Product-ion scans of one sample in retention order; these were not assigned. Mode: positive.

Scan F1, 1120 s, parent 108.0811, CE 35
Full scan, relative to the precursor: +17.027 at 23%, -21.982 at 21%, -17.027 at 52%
73.082 24
80.038 21
94.965 25
108.081 999

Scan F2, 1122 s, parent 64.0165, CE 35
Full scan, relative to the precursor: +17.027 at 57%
54.709 720
55.744 999

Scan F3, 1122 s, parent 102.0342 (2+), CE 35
56.966 422
58.066 79
60.958 999
67.511 122
70.013 65
74.061 172
74.097 73
76.516 103
78.969 51
78.998 47
79.019 417
84.081 50
85.065 99
88.024 298
90.526 111
94.892 45
97.008 516
99.532 58
120.024 128
120.033 51
199.791 43

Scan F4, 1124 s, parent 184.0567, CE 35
96.081 50
100.025 63
117.051 274
118.035 202
119.988 155
134.999 47
135.061 294
136.046 245
136.996 344
137.997 862
143.030 106
143.049 72
154.010 82
155.007 392
155.981 66
156.008 999
158.078 42
159.037 44
160.012 50
161.013 353
161.041 512
161.059 76
178.023 97
179.024 430
179.051 193
180.225 44
184.057 69

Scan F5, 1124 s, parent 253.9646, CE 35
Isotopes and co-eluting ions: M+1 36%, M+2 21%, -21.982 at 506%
212.938 814
230.949 999
248.947 349
253.965 93

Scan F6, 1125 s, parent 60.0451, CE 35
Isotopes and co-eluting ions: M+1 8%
60.045 999
60.058 181
60.064 526

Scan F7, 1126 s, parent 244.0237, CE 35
50.054 220
70.102 271
100.025 278
118.035 463
170.139 251
179.981 542
197.992 999
198.113 316
226.180 757

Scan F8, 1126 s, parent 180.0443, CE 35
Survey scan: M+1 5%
116.989 43
134.999 869
153.009 999
158.015 336
176.025 514

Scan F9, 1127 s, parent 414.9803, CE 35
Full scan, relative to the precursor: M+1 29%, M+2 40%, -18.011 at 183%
62.890 190
88.005 177
119.086 999
162.840 204
211.044 245
226.931 321
251.981 546
344.885 377
349.425 236
352.086 201
405.489 221

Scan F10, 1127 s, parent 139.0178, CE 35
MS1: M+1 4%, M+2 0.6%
56.966 999
59.995 85
64.985 97
97.992 252
116.002 201
134.012 236

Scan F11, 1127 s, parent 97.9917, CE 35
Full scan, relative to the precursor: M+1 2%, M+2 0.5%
56.966 999

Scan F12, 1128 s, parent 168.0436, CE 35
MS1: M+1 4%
84.012 90
102.022 883
120.033 692
122.012 346
125.038 68
140.022 172
143.049 45
145.028 999
163.020 78
163.038 398
168.044 126

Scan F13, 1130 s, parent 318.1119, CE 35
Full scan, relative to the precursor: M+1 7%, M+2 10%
201.006 54
219.017 91
230.033 114
248.044 417
254.033 243
268.049 69
270.064 173
272.043 138
272.079 143
286.059 47
288.075 166
290.090 656
295.096 652
313.106 999
318.111 116

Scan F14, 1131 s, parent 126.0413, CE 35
85.051 237
100.025 121
101.025 999
102.022 862
103.026 836
104.967 114
110.858 109
110.994 126
119.036 599
120.015 116
120.033 820
121.015 581
121.036 620

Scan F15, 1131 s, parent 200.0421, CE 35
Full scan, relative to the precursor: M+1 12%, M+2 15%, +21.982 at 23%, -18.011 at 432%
112.008 67
117.982 108
132.966 119
134.013 161
136.000 393
150.976 319
151.977 140
152.087 90
152.974 173
153.009 171
154.010 534
159.016 553
165.904 80
168.987 82
176.951 95
176.980 104
177.018 153
177.026 999
182.032 75
194.987 397
200.042 115

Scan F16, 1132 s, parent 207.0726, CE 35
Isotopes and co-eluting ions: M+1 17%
54.916 98
96.886 102
98.093 101
100.025 230
136.970 97
143.030 999
150.086 102
161.041 224
198.971 216

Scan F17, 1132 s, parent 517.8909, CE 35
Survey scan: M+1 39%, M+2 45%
65.054 999
188.950 937
226.916 956
418.116 904

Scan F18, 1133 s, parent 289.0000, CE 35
83.056 820
113.077 912
129.926 847
158.941 999
255.223 913

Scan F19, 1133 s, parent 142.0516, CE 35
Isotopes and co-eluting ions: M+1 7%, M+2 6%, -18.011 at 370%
69.993 144
72.068 116
72.966 135
73.019 123
96.053 270
101.025 108
107.141 101
117.931 148
119.036 139
136.996 999

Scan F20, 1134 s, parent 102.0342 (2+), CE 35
56.966 310
57.071 40
58.066 67
60.958 999
67.511 170
70.013 63
73.188 43
74.061 176
74.097 119
76.516 132
79.019 423
85.065 55
88.024 363
90.526 59
97.008 500
120.024 136

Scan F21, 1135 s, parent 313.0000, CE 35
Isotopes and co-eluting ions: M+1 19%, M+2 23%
62.923 92
63.063 103
73.047 91
73.094 88
91.055 999
134.999 283
149.024 383
153.010 299
158.015 488
159.126 99
176.026 714
179.086 94
181.031 213
199.042 182
241.042 100
271.930 176
277.118 130
286.906 433
289.925 134
289.941 358
304.918 445
307.938 224

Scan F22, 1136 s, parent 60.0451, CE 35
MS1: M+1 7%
60.045 999
60.058 164
60.065 495

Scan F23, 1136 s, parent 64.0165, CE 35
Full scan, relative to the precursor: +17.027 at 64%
56.274 999

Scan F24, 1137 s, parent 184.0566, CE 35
100.025 50
101.950 45
117.051 350
118.035 225
119.988 109
126.868 41
135.062 267
136.000 40
136.045 231
136.996 287
137.971 42
137.998 768
143.030 114
143.049 74
154.011 44
155.007 499
156.008 999
160.013 47
161.014 271
161.041 455
161.059 93
178.023 58
179.024 446
179.051 186

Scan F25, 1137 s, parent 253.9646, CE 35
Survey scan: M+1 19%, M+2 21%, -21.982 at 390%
212.938 972
230.949 999
248.947 381
253.965 143

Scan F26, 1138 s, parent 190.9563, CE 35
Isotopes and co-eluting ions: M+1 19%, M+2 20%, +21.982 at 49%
84.081 105
117.074 47
120.835 58
148.112 53
182.982 47
190.956 999

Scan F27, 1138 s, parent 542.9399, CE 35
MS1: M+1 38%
68.063 559
162.872 535
173.111 618
208.178 551
291.960 999
330.229 651
373.154 658
394.072 617
445.349 551
488.857 571

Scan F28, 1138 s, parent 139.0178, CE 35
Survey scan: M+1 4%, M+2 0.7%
56.966 999
70.954 82
97.992 166
104.961 70
116.002 135
121.938 75
133.825 85
134.013 249

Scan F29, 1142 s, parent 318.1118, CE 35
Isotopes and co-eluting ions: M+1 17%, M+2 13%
201.007 61
218.881 43
218.894 57
219.018 111
230.033 137
248.044 402
254.033 239
268.049 112
270.065 195
272.043 163
272.080 160
286.060 43
288.075 165
290.090 687
295.096 654
313.107 999
318.112 142

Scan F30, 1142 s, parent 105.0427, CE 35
51.245 898
52.518 842
54.008 897
64.669 944
64.747 987
73.333 805
79.853 999
81.848 885
87.548 931
88.373 840

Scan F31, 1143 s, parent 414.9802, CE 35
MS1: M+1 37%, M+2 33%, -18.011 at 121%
108.046 237
119.086 999
203.234 248
226.925 296
251.980 518
274.996 305
344.885 325

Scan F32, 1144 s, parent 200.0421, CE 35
56.903 84
73.100 77
111.842 88
132.966 143
134.963 96
134.999 92
136.000 523
150.977 386
152.974 163
154.010 713
159.016 462
173.960 100
173.993 91
176.012 82
176.025 145
176.951 98
176.981 169
177.026 999
194.987 512
200.042 104

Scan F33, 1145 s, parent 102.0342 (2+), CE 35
56.966 357
58.066 77
59.061 46
60.958 999
67.511 203
74.061 231
74.097 66
76.516 98
78.998 44
79.018 460
88.024 284
90.526 58
97.008 537
120.024 102
120.033 44

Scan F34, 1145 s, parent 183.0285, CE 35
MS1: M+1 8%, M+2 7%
136.996 796
154.010 55
155.007 999
160.012 312
178.023 491

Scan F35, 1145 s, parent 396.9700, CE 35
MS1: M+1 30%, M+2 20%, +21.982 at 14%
51.012 370
51.023 382
57.904 394
62.985 354
64.907 332
70.102 547
96.107 361
149.043 333
176.993 435
192.990 806
211.000 864
216.005 918
226.916 565
234.015 645
239.022 504
321.237 396
326.886 999
347.919 455
370.898 773

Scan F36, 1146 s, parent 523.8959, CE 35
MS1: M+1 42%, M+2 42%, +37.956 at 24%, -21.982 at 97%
55.056 130
73.102 123
88.951 140
106.122 140
132.177 133
165.895 128
201.808 124
214.239 936
214.253 999
233.013 124
271.860 146
272.962 578
301.999 308
404.853 188
417.709 123
418.365 154

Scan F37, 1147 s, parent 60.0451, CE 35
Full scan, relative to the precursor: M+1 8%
60.045 999
60.058 142
60.064 422

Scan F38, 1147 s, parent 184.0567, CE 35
100.025 70
117.051 361
118.035 264
119.988 159
135.062 379
136.000 45
136.045 228
136.996 247
137.997 816
143.030 162
143.048 53
155.007 409
156.008 999
160.012 54
161.013 266
161.041 456
161.059 105
178.023 92
179.024 470
179.051 219
179.069 46
184.057 58

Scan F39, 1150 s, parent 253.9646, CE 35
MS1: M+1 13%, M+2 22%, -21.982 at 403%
212.938 840
230.949 999
248.947 549
253.964 167

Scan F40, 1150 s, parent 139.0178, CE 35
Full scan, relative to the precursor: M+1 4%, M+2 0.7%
56.966 999
67.995 97
68.031 85
73.903 90
97.992 216
116.002 131
133.984 76
134.013 244

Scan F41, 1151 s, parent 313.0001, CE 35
69.992 92
72.944 134
73.003 109
91.055 999
109.871 115
123.870 105
134.999 417
141.088 94
149.024 449
153.009 326
158.015 651
176.025 653
180.832 107
181.030 337
199.042 308
241.810 94
245.258 106
271.930 184
286.906 448
289.902 96
289.942 472
304.916 366
307.938 209

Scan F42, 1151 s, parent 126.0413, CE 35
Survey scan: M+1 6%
72.947 121
84.960 162
85.051 226
101.025 880
102.022 957
103.026 999
119.036 444
120.015 165
120.033 813
121.015 866
121.030 112
121.036 616

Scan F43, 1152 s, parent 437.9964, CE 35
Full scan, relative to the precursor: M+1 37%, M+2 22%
73.018 240
73.038 288
73.098 207
171.987 147
251.980 193
274.959 999
286.219 165
410.395 177

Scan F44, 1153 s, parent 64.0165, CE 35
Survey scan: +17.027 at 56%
50.168 874
56.493 864
60.073 847
61.986 841
62.045 999
62.438 893

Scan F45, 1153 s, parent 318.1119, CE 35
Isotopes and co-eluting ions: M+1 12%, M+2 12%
201.007 54
219.018 97
220.002 79
230.033 122
248.044 437
254.033 221
268.049 96
270.065 182
272.044 158
272.080 135
286.058 53
288.076 193
290.091 776
295.096 712
313.107 999
318.112 160

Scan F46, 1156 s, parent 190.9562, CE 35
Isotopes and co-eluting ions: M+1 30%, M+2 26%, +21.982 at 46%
117.074 54
190.956 999

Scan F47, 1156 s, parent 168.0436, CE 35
84.012 70
102.022 783
104.002 40
120.033 645
122.012 343
125.038 49
140.022 183
143.049 46
145.028 999
163.020 73
163.038 376
168.044 62

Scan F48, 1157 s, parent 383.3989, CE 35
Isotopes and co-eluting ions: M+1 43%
61.967 297
89.933 310
98.068 279
98.935 260
248.946 445
264.925 319
266.957 999
282.935 467
290.924 491
298.958 297
303.264 264
308.171 259
308.934 397
347.812 283
356.996 270
378.183 269
378.466 325

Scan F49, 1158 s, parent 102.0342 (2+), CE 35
56.966 326
57.071 45
58.066 60
59.061 60
60.958 999
67.511 122
69.987 42
74.061 212
74.097 165
78.998 48
79.019 379
88.024 318
90.526 58
97.008 657
120.024 161
120.032 48

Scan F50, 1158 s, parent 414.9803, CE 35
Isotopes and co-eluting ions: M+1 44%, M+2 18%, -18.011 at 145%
64.918 90
87.044 70
119.086 266
214.035 999
214.048 195
216.006 91
233.970 115
251.980 273
319.212 82
342.810 80
344.884 174
406.704 82

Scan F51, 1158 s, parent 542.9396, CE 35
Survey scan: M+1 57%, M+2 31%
54.931 640
56.049 652
86.989 725
195.067 757
281.327 998
291.961 999
405.874 649
510.730 764

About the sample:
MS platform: Q Exactive
This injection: dose: 90 nM; treatment: 13C7,15N-labelled homarine; time: 0 hours; material: marine particulate matter on filter; setting: Puget Sound seawater, 8 m depth, summer; latitude and longitude as deposited: 48.15 N, 123.01 W; method: HILIC positive mode DDA
Dataset: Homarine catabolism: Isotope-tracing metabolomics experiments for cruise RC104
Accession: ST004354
